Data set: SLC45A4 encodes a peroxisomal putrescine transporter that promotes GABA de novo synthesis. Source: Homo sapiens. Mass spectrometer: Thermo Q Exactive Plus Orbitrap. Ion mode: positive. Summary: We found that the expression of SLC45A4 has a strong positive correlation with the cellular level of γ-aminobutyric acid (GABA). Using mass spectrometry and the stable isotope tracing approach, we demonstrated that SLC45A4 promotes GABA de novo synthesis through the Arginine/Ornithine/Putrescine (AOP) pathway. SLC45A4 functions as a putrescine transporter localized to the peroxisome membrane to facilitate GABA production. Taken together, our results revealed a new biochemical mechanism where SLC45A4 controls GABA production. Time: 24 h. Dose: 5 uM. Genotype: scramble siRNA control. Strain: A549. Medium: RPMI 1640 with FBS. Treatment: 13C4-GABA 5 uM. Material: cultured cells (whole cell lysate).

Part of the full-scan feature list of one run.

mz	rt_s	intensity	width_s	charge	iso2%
290.884	1171	3.3e4	179	-	-
240.180	1172	1.3e5	202	-	-
209.153	1173	3.7e4	201	-	-
274.273	1175	3.1e4	188	-	-
110.060	1175	4.0e4	183	-	-
244.263	1177	3.2e4	110	-	-
218.153	1183	3.3e4	224	-	-
267.195	1184	3.5e4	191	-	-
359.887	1218	3.2e4	187	-	-
271.889	1220	3.2e4	213	-	-
205.918	1226	3.7e4	178	-	-
116.107	1231	1.5e5	210	-	-
103.131	1238	4.5e4	43	-	-
116.143	1243	4.6e4	39	-	-
178.134	1245	4.8e4	36	-	-
277.921	1257	3.6e4	129	-	-
133.076	1261	7.2e4	35	-	-
247.884	1262	3.7e4	186	-	-
204.939	1266	3.2e4	165	-	-
128.143	1287	6.5e4	24	-	-
73.077	1291	1.0e5	22	-	-
141.102	1310	3.7e4	41	-	-
